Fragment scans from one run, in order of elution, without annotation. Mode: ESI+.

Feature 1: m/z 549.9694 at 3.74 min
92.1216 13
128.1414 17
136.0597 100
137.0593 63
232.2461 19
244.0679 6
272.0174 35
274.9301 26
289.1357 53
354.8911 14
378.8953 35
398.8952 7
440.2737 11
483.7944 16
505.9174 20
505.9649 16
514.5121 7
531.9601 57
532.4971 6
532.9594 8
533.5721 15
533.9517 27

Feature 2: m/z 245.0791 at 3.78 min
88.0742 66
88.0955 7
88.1157 3
98.0693 75
98.0992 8
98.1199 4
112.8744 81
112.9132 6
156.9400 63
157.0150 69
157.0741 6
161.9169 100
161.9717 5
174.8764 59
174.9173 4
180.8642 61
180.8958 8
183.0151 57
200.9197 22

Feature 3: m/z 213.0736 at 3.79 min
82.0541 78
82.0921 10
98.9508 79
105.0342 100
105.0718 4
138.9177 7
138.9639 61
146.8102 45
178.9760 51

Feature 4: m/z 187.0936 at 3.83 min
62.9280 58
97.9891 13
100.9561 53
100.9741 14
104.9262 91
104.9561 8
104.9923 84
114.9628 76
130.9070 100

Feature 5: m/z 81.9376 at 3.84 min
60.6748 9
67.9343 33
67.9513 4
81.9386 100

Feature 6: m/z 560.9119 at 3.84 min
136.0618 39
235.2003 30
309.2493 13
408.8638 46
414.4626 21
420.9875 100
424.7966 14
426.7133 5
434.8646 17
448.2497 38
460.8225 31
464.7248 49
467.0882 25
475.8748 66
477.9398 53
485.7676 15
497.2948 47
498.4786 26
502.1127 22
509.6556 9
539.5952 9
543.8909 8

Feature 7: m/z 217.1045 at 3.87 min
60.0778 15
71.0496 15
84.9583 38
85.0348 43
86.9744 50
118.9174 36
130.0469 43
136.9290 70
144.1382 54
144.1640 7
155.0701 38
156.0260 22
158.0798 100
158.1165 79
158.1482 12
174.0836 40
175.1838 11
180.9183 71
198.9292 30
208.9223 44
211.8696 16
217.1036 37

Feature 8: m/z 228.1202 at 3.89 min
84.9582 100
112.8973 18
125.0428 33
136.9294 63
136.9888 2
188.9112 19
206.2581 7

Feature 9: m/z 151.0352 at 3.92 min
66.9847 18
67.9449 49
68.0147 43
68.9822 76
69.9834 99
70.0262 3
70.9791 47
71.0114 2
82.0129 16
84.9359 30
94.0643 32
104.9579 100
105.0002 4
105.0156 5
135.0977 14
143.1868 9

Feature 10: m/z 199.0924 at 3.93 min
78.9489 19
82.9805 44
83.0070 5
83.0213 2
84.9583 60
84.9868 4
85.0117 3
89.9392 68
96.9610 14
115.9787 100
115.9995 22
116.0261 3
119.9302 5
192.9254 5

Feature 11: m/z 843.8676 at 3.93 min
124.0585 19
152.0536 17
234.7912 24
307.9119 28
326.8690 26
415.0031 23
425.7373 11
484.7197 25
666.1812 60
674.4805 24
731.6722 14
737.7546 12
742.5562 55
765.0953 75
765.1611 12
769.7121 10
801.7651 35
807.3718 49
807.7560 12
808.6680 15
828.6959 27
843.8650 100

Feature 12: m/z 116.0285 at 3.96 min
69.0831 28
70.0653 86
70.0989 11
72.0782 55
72.9349 21
75.0010 100

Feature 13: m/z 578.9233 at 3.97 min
62.0501 6
98.9179 10
129.0508 12
136.0602 100
136.0917 6
136.1187 3
155.0780 29
231.0776 16
281.8260 6
314.2942 5
329.8328 7
355.1999 17
448.7861 12
452.6938 23
452.7344 6
475.6759 6
481.9458 12
491.7605 18
494.3394 4
520.6772 18
537.3791 3
560.9080 15

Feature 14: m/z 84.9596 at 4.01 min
63.9257 100
63.9706 4
68.0227 44
79.9421 49

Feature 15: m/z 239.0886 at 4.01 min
65.0368 63
65.0702 2
70.9553 23
99.0781 12
102.9701 10
123.0500 26
125.9664 17
175.9182 58
194.0039 20
204.0336 100
204.0955 6

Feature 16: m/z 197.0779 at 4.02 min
71.9274 27
110.0587 72
113.9653 60
132.8998 43
132.9470 2
156.9287 100
156.9741 8
157.0001 4
162.9363 28

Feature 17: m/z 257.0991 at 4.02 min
84.9583 79
85.0004 3
95.0611 62
95.0886 5
95.1039 4
104.1050 58
111.9596 36
111.9836 6
118.9203 100
118.9663 10
137.0685 40
137.1027 4
154.9985 35
155.0359 5
157.0937 29
157.1182 3
198.9308 30
210.8840 48

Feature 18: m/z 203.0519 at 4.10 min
84.0874 57
85.0266 100
85.0662 5
101.9555 64
116.9072 18
123.1156 71
123.1633 3
124.9627 50
140.9563 72
140.9884 4
141.0117 3
152.0914 12
166.9941 50
178.7798 6

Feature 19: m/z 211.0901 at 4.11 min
70.9553 39
84.9602 74
84.9990 5
85.0245 2
93.9651 12
96.9626 84
96.9929 5
113.9396 100
113.9766 7
122.9662 50
152.9781 93
153.0282 8
153.8764 45
156.0985 61
164.9234 58
177.1986 31
193.1767 4

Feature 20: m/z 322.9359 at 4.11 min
97.0289 34
118.0849 85
131.9259 25
136.0592 100
136.1022 5
136.1227 4
165.0595 95
165.0961 10
165.1236 3
178.0693 51
190.0420 18
191.8822 38
191.9074 6
217.1611 13
252.1013 25
262.8890 37
265.7755 52

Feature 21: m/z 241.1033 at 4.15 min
75.0808 22
75.5180 39
116.3763 100
157.0049 35
229.9478 44

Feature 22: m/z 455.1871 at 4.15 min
64.0157 33
64.0332 5
69.0333 55
102.0946 100
102.1280 35
104.9408 8
241.9416 10
241.9582 4
247.1983 8
312.0092 4
317.2759 45
325.7621 4
326.0227 13
327.1090 6
353.9125 18
353.9605 3
360.8212 27
362.8880 12
370.8302 29
378.7192 14
413.8381 64

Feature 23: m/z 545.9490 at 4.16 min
137.1231 3
232.0811 100
235.2316 4
252.9405 18
280.8995 50
281.8123 25
288.0688 52
288.1382 2
314.8746 51
392.8735 26
392.9281 2
411.8470 7
435.2865 18
438.9492 59
439.0180 7
439.0452 4
444.6569 4
527.9925 9

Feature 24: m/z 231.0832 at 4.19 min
69.0344 55
69.0657 5
72.9356 53
72.9598 4
74.0587 100
84.9620 15
86.0971 65
119.0345 28
123.0665 37
127.0352 31
132.1005 12
138.9637 46
138.9955 4
150.9125 61
172.9331 21
182.9353 62
190.9406 38
215.0791 68
227.8560 3
228.1397 4
228.8234 6
228.8438 4

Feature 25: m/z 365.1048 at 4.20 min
84.9580 97
129.0988 100
135.8509 14
136.0605 57
148.0499 87
154.0547 75
154.1103 10
194.9083 84
194.9591 5
202.8251 36
222.9135 71
222.9459 12
229.2920 24
247.2337 17
255.7475 17
271.2551 34
293.8528 30
316.9233 33
339.7471 33

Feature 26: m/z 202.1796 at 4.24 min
62.0590 68
62.0830 4
80.9084 10
83.0853 17
85.0269 41
85.0503 3
93.0845 10
96.0429 31
96.0625 6
96.9622 48
97.0031 2
102.0901 100
102.1336 3
104.9555 40
112.1136 44
129.1400 5
156.9439 48
156.9783 6
176.0427 49
176.1012 2
176.9899 11
202.1783 76

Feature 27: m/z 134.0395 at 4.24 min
60.9856 100
64.9269 37
64.9596 4
75.0016 22
91.0510 24
92.8997 52
102.0161 14
102.9245 58
102.9511 7
102.9686 2
119.1602 10
120.0427 12

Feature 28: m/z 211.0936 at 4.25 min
93.8898 4
93.9771 17
94.9807 40
111.0202 66
111.0503 5
118.9183 76
122.9696 60
134.9426 100
134.9815 5
136.0596 64
136.0846 9
137.9639 67
137.9867 7
152.9785 66
164.0293 6
201.0953 81

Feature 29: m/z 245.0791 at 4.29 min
87.0556 23
99.9586 26
99.9829 2
103.0321 4
113.1053 26
136.8625 6
144.9137 100
144.9603 5
156.8873 40
156.9391 2
172.8570 49
172.8971 5
172.9255 2
188.9359 28
192.9321 3
199.9280 13

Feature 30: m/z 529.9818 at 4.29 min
112.9613 10
278.8626 25
305.0222 45
400.8733 100
409.1538 15
409.3227 7
433.0030 28
438.4536 18
453.4663 16
453.6871 77
464.8047 9
464.9323 5
474.1742 18
493.7152 72
493.7826 6
497.0118 13

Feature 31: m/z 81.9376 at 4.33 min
81.9370 100
81.9664 3

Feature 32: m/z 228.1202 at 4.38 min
71.0479 90
71.0899 3
76.9273 88
76.9646 6
82.9815 48
84.9604 94
84.9923 7
85.0116 7
97.9892 34
128.9866 16
129.0059 4
152.0321 34
154.0887 11
156.8887 100
156.9250 9
156.9435 3

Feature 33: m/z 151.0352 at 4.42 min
65.9402 61
65.9812 3
66.0185 91
66.0555 3
67.8868 18
68.0166 67
68.9818 100
71.0217 12
80.0491 12
82.0141 28
82.0546 2
83.9375 20
85.9361 71
104.9784 17
106.0112 11
110.0085 36
111.0503 6
140.9007 15
141.1558 6

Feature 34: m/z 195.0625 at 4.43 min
63.9761 6
104.9583 96
120.9517 38
120.9668 11
122.9662 88
124.0733 47
124.0906 9
124.9013 23
124.9207 5
138.9614 66
156.9631 84
166.9577 100
167.0111 4
180.0419 74

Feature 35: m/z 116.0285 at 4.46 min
63.0017 75
63.0363 4
70.0643 100
70.0989 6
74.1005 18
108.8977 5

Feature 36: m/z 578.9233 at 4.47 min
136.0613 100
231.0795 60
231.1138 6
282.8360 8
326.6575 11
368.8609 23
377.1604 25
408.2362 26
441.7494 34
446.8758 34
475.9567 9
492.8560 19
513.6015 20
516.4971 9
536.0814 15
542.6611 51
560.9240 32

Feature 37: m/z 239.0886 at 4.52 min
84.9572 100
84.9828 9
85.0117 5
108.9596 54
109.0648 61
123.8312 28
150.0643 47
204.1369 77
224.0854 17

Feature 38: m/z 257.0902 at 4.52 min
113.9642 100
114.0101 5
115.0746 11
125.0587 33
129.8783 77
129.9005 11
129.9158 5
132.1002 25
141.9105 60
142.9169 97
142.9700 6
145.9590 70
147.0082 27
174.8757 23
175.1074 64
193.8155 10
197.0072 17
198.8923 14
198.9113 52
198.9265 55
202.8730 54
210.9263 26

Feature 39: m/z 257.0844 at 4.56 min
80.8801 7
84.0800 29
112.9949 27
127.0208 60
127.9842 4
132.8879 90
132.9350 6
198.9301 100
198.9542 21
198.9885 4
200.0601 76
200.0892 11
204.9509 8
230.0636 27
241.0995 43
241.9371 53

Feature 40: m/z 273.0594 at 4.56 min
62.8899 4
80.9465 25
85.0268 100
85.0789 5
98.9774 35
98.9972 6
131.9299 17
131.9620 3
159.0297 24
159.8694 9
161.8983 7
203.8601 18
215.0940 12
216.8949 19
259.9555 11
270.2748 7

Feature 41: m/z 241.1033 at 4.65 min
60.9893 92
103.0685 12
108.0418 86
108.0884 3
118.9777 20
125.9060 100
152.9038 49
156.0466 10
198.1755 38
223.8459 14
234.8717 100
234.9369 8

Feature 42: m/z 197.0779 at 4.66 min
68.9338 51
68.9732 2
70.0644 64
72.9388 26
84.0792 77
94.9669 14
95.0089 2
96.9600 7
105.9733 6
113.9638 27
114.0116 2
120.9531 100
121.0005 5
135.9101 64
135.9588 2
135.9767 3
158.9264 35
182.1254 41

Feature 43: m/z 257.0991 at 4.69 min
101.9662 57
102.0040 5
118.9184 36
119.0384 13
123.9902 100
158.8905 45
198.9737 5
200.9216 59
212.1826 4

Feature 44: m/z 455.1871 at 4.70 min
142.0288 17
171.1503 8
209.2217 8
213.0836 54
213.1246 5
213.1551 2
270.7090 3
326.8432 54
326.9149 2
339.3352 100
339.4070 4
371.7433 29
379.7077 10
425.7440 67
455.1873 66

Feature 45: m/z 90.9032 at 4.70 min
60.9855 100
61.9253 16
62.9640 25
65.0378 92
65.0673 4

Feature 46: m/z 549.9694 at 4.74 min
136.0632 100
136.1221 2
152.0571 3
246.7529 4
258.7438 3
262.7226 1
378.8932 26
398.9043 10
419.8507 31
427.3315 6
457.9373 7
473.3074 36
473.3953 2
475.7401 11
479.6796 32
488.4127 4
531.9626 64
532.0668 2
541.3868 5

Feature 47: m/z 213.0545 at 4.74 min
82.0644 24
96.9575 7
97.0099 14
120.9526 65
121.0112 3
134.8927 49
134.9501 2
140.9164 100
140.9614 9
154.9762 49
155.0144 2
163.9276 17
195.0347 52
195.0714 10
195.1109 3

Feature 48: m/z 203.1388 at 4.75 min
86.0962 100
86.1316 5
130.4415 6
132.5100 14
132.5221 8
138.6182 9
156.4212 10
170.9389 40
172.3265 2

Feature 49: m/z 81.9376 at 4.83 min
67.0392 9
81.9373 100

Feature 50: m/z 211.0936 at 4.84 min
80.0485 100
80.0968 5
89.9045 23
110.9735 27
110.9875 94
111.0170 14
111.0320 4
122.9657 27
169.0951 50
169.1535 3

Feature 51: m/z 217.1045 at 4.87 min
70.9787 86
115.0049 85
116.0080 17
118.9189 16
118.9826 19
136.9295 82
140.0925 31
142.1223 95
144.9089 57
154.0161 78
156.9261 14
158.0450 83
173.0798 100

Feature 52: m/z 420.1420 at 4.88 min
130.0496 38
179.0457 59
186.1197 19
232.0813 100
254.1524 23
272.3391 19
273.0896 60
280.8553 15
291.0616 29
316.8000 60
316.8361 6
327.3364 4
327.8911 14
328.9220 50
329.1151 12
347.8327 28
347.8831 4
349.7643 35
380.7483 58

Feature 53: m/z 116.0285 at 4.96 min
60.9874 64
61.0224 5
63.0030 45
65.0132 69
72.0797 46
75.0020 100
75.0384 2
75.0477 4
76.9256 5
77.0082 15
77.0444 2
84.9698 8
89.9408 6
90.9025 84
109.9821 8

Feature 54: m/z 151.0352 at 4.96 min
62.9557 92
62.9838 6
66.0505 12
66.0809 12
68.0747 8
68.9823 100
69.9821 86
70.0057 6
71.0722 4
76.9325 80
76.9584 8
82.8728 10
92.9640 66
96.9363 55
104.9554 40
104.9871 5
110.0087 65
110.0626 3
122.9674 20
123.0332 51
132.9520 31
133.1155 9

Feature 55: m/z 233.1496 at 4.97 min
74.0594 9
86.0062 20
128.9623 41
130.9767 16
132.9029 56
132.9548 3
150.9052 10
151.9125 48
168.8274 8
176.9058 35
177.9197 15
177.9411 3
193.9089 25
198.9309 100
198.9744 7
221.0473 10

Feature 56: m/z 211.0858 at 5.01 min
60.0426 100
60.0776 9
84.9590 27
113.9616 10
125.0614 38
125.0816 24
138.9626 92
148.9064 59

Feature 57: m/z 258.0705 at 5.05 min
74.9311 57
74.9483 13
90.9032 100
97.8660 27
128.0027 91
128.0312 9
129.8810 82
131.9299 16
136.0588 58
139.1747 19
155.9936 40
157.8927 47
178.8969 78
178.9234 11
179.0993 17
180.2248 11
198.9316 38
199.1206 10
200.0838 29
200.2105 7
210.0396 60
216.9393 42

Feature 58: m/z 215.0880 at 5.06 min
84.9404 31
89.9343 31
101.9477 68
102.9827 46
136.0609 77
140.9149 100
153.0251 92
153.0460 20
165.0705 13

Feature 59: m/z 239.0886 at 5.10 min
71.9393 60
71.9637 6
75.1079 37
84.9600 43
97.0255 100
97.0572 6
104.0198 28
104.0338 8
104.0499 5
107.0618 57
122.0906 20
128.0351 9
136.0607 22
139.8654 16
152.0357 46
152.9570 47
152.9808 12
176.9083 10
224.0020 17
224.2156 6
232.2376 54
234.8841 39

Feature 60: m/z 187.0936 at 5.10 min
72.9348 30
72.9648 2
83.9740 33
100.9566 100
100.9976 6
101.9724 35
102.0108 2
102.0281 2
102.9527 56
113.9605 37
115.8900 4
115.9237 9
129.1555 7
143.9738 27
144.0189 4

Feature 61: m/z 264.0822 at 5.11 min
84.9602 51
139.8584 15
145.0550 26
152.9873 100
171.0586 54
171.0823 10
174.1126 41
178.9042 19
178.9178 10
178.9827 17
179.0730 10
190.0278 26
191.2329 11
197.8545 47
206.9293 66
212.9451 51
212.9737 9
216.0596 72
223.1437 9
230.9509 15
246.0703 59
246.1000 15

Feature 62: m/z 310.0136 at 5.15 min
84.0814 79
84.1098 8
97.9666 21
115.8588 8
136.0648 12
164.0181 17
212.0036 73
212.0421 9
223.0683 79
230.9330 29
232.8663 26
242.8303 12
251.0151 16
251.0851 25
255.8847 12
256.0262 100
256.0939 7
259.1038 22
270.8141 6
274.0355 19
291.9210 59
294.0986 16

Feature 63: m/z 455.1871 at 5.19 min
85.0646 56
85.1015 7
136.0588 44
141.0545 39
148.1342 4
284.8398 5
284.9463 3
288.8261 34
314.8011 4
327.7837 13
359.8104 52
359.8626 5
359.8890 5
364.8737 22
371.8656 2
372.3369 6
378.7610 23
400.7991 10
406.4561 11
407.8515 14
439.2572 7
455.1869 100

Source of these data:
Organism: Homo sapiens
Acquired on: 6540 Q-TOF LC/MS
Material: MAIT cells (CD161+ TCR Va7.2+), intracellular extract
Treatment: IL-12/IL-18 cytokines
Time: 16 h
Study: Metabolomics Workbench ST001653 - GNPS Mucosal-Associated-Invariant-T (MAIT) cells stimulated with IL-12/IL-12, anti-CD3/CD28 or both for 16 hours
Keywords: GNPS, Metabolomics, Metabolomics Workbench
